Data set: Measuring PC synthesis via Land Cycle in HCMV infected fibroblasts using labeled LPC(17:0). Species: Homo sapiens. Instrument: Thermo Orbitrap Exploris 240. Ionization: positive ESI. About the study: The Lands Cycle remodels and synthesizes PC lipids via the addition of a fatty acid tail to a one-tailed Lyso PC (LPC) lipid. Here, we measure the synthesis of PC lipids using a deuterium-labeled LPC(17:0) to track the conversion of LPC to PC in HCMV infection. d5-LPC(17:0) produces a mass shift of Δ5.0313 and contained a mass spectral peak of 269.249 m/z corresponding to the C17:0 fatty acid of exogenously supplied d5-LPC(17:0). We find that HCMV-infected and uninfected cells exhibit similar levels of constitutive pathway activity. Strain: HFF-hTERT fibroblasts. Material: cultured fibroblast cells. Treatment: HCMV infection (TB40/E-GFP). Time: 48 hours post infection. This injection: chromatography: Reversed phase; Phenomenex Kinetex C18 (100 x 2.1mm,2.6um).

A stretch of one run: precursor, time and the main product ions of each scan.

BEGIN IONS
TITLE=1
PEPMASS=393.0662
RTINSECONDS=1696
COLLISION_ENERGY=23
308.9713 999
211.2545 755
65.0239 713
END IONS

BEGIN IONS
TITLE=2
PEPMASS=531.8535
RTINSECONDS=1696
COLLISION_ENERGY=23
441.0986 999
450.2662 890
421.9790 870
203.1544 821
136.8333 813
379.7944 796
83.9743 731
END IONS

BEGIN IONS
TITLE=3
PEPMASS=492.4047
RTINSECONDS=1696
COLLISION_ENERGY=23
384.9247 999
312.8700 869
115.1143 812
196.7920 766
END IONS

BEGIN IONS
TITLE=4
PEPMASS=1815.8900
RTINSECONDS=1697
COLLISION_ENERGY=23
311.4937 999
258.5464 862
200.4316 791
789.5232 772
178.7923 757
292.4268 754
242.2983 742
315.7391 727
315.7130 710
END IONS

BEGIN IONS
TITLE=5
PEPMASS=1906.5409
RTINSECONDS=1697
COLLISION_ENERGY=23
202.0888 999
1834.3729 831
1678.6349 650
1495.3729 646
462.1375 645
163.1377 606
325.7913 595
248.1020 587
177.5073 581
1882.0061 581
213.7545 538
224.2354 537
END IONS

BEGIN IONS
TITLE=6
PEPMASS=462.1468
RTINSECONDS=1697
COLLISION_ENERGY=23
86.0872 999
63.7995 949
96.5938 925
208.6185 907
62.5881 885
96.2880 878
251.9756 868
51.5010 858
180.5159 840
58.9487 832
126.1745 827
END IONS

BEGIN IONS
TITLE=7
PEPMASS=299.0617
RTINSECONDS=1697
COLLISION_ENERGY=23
202.0657 999
299.0625 981
89.0066 683
224.8459 657
199.1585 600
END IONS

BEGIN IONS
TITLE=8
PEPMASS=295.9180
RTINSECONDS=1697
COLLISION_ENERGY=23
62.9264 999
209.0986 953
56.9638 935
104.9805 905
269.1562 891
67.0320 869
190.0098 842
158.9837 829
END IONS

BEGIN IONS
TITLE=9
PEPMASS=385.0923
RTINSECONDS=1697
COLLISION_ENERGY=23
385.0924 999
87.1073 208
94.0128 189
362.3376 176
52.0073 164
233.8971 162
179.8636 157
75.9629 150
END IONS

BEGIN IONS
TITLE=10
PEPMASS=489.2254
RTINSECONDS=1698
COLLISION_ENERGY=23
489.2239 999
172.0731 99
169.1769 98
60.0307 93
207.9625 89
240.2437 86
109.9965 86
371.6922 85
108.1252 81
122.9778 80
END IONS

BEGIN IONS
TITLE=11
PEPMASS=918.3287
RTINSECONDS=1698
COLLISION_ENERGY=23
202.0888 999
450.8210 751
253.8306 702
505.1031 645
624.1209 637
536.5205 604
END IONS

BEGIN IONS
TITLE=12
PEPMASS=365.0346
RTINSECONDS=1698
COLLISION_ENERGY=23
65.0606 999
143.9993 972
204.0441 966
182.1218 963
335.2567 947
169.9142 902
59.0781 888
123.0392 861
96.9998 854
END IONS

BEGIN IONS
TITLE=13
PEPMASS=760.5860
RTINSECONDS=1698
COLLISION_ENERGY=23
299.0616 999
431.0878 627
300.0616 604
301.0585 550
281.0514 426
417.0360 368
505.1074 336
429.0887 324
355.0707 324
415.0369 312
504.1071 295
361.0266 276
357.0678 257
359.0293 249
282.0523 230
356.0723 229
283.0486 215
430.0904 203
202.0888 196
416.0363 187
221.0848 176
503.1078 160
506.1101 159
239.0948 152
184.0728 151
149.0450 149
341.0188 134
109.9925 125
596.1804 124
143.0542 117
239.0325 116
116.1586 115
255.1781 113
176.0235 108
127.9241 106
END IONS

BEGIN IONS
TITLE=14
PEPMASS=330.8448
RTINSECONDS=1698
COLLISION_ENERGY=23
87.6773 999
50.7202 958
59.8474 894
101.2088 883
62.7863 871
61.1865 841
131.8589 819
180.1725 802
143.6660 773
END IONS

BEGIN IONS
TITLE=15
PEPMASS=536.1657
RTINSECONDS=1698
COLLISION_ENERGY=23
299.0621 999
281.0519 383
415.0346 338
313.8067 273
66.9957 251
122.0975 220
END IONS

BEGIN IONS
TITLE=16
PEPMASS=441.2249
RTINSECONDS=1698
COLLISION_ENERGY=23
441.2243 999
435.0961 58
108.0922 52
175.9952 44
183.9824 44
437.6992 43
102.0321 41
END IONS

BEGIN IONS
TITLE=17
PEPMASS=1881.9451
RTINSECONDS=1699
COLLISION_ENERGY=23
202.0658 999
868.0715 903
190.0831 732
1057.3462 716
370.5121 706
323.3297 705
337.7362 663
352.5167 627
242.8880 598
END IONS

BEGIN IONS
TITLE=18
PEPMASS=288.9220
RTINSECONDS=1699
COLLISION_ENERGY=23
90.9766 999
220.9347 711
73.9901 401
175.1170 384
105.1271 371
85.1154 351
END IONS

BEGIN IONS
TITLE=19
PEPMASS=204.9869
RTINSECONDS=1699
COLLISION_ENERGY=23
204.9872 999
88.9781 178
116.0746 98
170.9967 91
END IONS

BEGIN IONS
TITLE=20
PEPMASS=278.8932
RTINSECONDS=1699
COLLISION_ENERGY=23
211.2139 999
73.1908 911
102.6607 905
102.5538 862
118.2102 815
58.8416 805
66.4037 794
END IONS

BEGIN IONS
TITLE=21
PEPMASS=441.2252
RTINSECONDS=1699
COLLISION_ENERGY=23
345.9117 999
316.8874 991
230.0898 952
138.0529 893
286.9557 850
57.8980 843
50.9958 840
END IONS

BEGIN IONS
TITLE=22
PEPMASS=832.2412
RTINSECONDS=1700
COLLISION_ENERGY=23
355.0703 999
299.0620 262
239.0947 125
281.0523 107
221.0852 91
429.0894 80
503.1057 73
415.0369 66
619.7261 58
118.8446 56
107.9815 54
173.0407 52
354.4314 49
END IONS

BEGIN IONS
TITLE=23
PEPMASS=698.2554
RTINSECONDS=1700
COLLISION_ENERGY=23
369.1224 999
295.1030 898
221.0846 866
239.0952 788
299.0613 493
86.0020 489
104.8877 426
86.0412 407
191.2038 401
120.1259 398
167.8915 396
END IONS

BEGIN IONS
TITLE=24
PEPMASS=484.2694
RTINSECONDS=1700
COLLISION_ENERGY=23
416.1555 999
336.3507 966
377.4278 878
424.1731 849
355.1859 828
70.1031 780
END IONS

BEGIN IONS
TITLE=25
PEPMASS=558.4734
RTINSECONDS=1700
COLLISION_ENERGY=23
128.0523 999
495.9219 959
461.9279 919
491.7903 916
END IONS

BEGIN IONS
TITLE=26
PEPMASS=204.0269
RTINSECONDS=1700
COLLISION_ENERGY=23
204.0268 999
79.0922 129
90.0847 126
89.0628 124
END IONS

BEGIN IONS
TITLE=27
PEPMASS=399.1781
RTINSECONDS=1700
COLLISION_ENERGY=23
399.1777 999
212.9640 26
90.0005 23
296.1513 23
246.9472 22
55.9895 21
55.9234 20
END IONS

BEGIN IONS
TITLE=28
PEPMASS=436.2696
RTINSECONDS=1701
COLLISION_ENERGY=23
265.5148 999
288.1847 934
384.8092 908
121.3772 897
53.1833 879
88.2629 869
86.8396 844
229.9383 826
218.4897 799
69.5827 785
109.4678 782
78.3522 777
58.2406 738
55.5825 683
END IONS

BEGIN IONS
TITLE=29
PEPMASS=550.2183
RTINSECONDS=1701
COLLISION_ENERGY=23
88.9782 999
178.9997 858
311.7198 845
73.8944 825
69.0004 799
301.3377 772
61.9231 752
116.8832 739
292.0453 701
END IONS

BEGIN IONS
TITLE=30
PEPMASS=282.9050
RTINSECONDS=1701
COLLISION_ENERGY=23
55.9468 999
251.2596 998
251.2763 950
127.0961 941
244.0535 936
END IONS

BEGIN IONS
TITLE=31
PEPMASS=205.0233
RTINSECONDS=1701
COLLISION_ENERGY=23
205.0235 999
88.9781 142
112.8874 109
139.8465 92
END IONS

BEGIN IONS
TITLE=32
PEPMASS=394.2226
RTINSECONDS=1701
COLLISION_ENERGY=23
54.9220 999
126.1214 790
90.8604 757
58.9855 712
END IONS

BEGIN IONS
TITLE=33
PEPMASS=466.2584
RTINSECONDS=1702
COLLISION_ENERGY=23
253.1801 999
245.0896 998
314.3729 954
89.9351 948
280.1928 934
240.7843 882
132.8258 853
347.1577 819
END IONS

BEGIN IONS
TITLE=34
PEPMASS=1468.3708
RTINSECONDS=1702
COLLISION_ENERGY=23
199.1277 999
745.6174 959
1094.0477 901
966.0065 883
744.8848 879
685.2948 840
664.2740 776
164.0725 758
END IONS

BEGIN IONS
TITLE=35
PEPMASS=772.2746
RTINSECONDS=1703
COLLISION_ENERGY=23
236.1432 999
153.8019 975
399.7318 861
365.0434 834
107.9668 818
736.5602 813
295.1044 798
97.0751 782
153.9638 756
703.7347 754
592.1475 743
126.0384 742
188.8951 733
415.9653 724
282.0901 719
END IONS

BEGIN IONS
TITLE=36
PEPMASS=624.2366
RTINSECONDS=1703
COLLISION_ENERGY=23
239.0943 999
69.8918 931
528.4786 916
383.3716 885
109.9944 841
END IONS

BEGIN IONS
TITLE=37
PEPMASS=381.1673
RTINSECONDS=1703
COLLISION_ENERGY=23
381.1669 999
208.2088 87
126.1047 71
218.0370 63
78.9084 61
END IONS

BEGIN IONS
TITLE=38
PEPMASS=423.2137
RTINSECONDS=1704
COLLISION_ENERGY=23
423.2136 999
81.7321 161
117.3554 136
65.3643 135
118.0893 135
232.3708 131
58.3545 127
56.5020 127
66.1695 123
75.4644 123
END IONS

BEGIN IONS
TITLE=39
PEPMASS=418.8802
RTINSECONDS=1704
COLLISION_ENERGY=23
222.0806 999
61.0800 919
298.2941 881
111.9178 859
315.2448 846
367.0903 843
END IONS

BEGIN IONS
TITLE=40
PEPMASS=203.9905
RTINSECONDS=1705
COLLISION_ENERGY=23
203.9907 999
88.9783 156
154.9046 142
64.0884 133
140.0004 129
END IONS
